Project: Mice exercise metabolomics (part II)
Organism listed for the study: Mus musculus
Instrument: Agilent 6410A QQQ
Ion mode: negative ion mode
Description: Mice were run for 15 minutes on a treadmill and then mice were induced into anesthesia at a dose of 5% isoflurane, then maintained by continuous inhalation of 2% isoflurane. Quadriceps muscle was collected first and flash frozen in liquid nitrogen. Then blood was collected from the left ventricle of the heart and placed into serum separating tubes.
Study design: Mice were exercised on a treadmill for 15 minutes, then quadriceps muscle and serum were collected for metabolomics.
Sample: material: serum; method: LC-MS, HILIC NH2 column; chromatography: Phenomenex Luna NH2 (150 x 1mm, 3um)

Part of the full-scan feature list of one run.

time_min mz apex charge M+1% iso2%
16.15 136.034 1.7e3 - - -
16.15 131.003 1.1e3 - - -
16.15 449.298 8.6e2 - - -
16.16 160.853 2.3e3 - - -
16.16 314.976 1.9e3 - - -
16.16 71.024 1.5e3 - - -
16.16 240.016 1.3e3 - - -
16.16 143.118 1.1e3 - - -
16.16 236.002 9.8e2 - - -
16.16 477.278 8.4e2 - - -
16.18 221.854 1.6e3 - - -
16.18 299.830 1.5e3 - - -
16.18 240.021 1.2e3 - - -
16.18 195.006 9.9e2 - - -
16.20 211.945 8.5e2 - - -
16.21 283.276 2.2e3 - - -
16.21 542.077 1.7e3 1 23 -
16.21 489.285 1.7e3 - - -
16.21 285.107 1.4e3 - - -
16.21 170.844 8.4e2 - - -
16.21 332.931 8.4e2 - - -
16.23 256.249 9.2e2 - - -
16.23 585.085 9.0e2 - - -
16.23 188.069 8.9e2 - - -
16.23 161.852 8.1e2 - - -
16.25 209.945 2.1e3 - - -
16.25 188.994 2.0e3 - - -
16.25 176.055 1.6e3 - - -
16.25 214.925 1.4e3 - - -
16.25 168.991 8.8e2 - - -
16.25 259.931 7.9e2 - - -
16.26 292.900 1.8e3 - - -
16.26 325.029 1.6e3 - - -
16.26 310.915 1.6e3 - - -
16.26 274.895 8.8e2 - - -
16.28 310.909 1.9e3 - - -
16.28 174.966 1.4e3 - - -
16.28 461.283 1.3e3 - - -
16.28 256.243 1.2e3 - - -
16.28 196.915 1.1e3 - - -
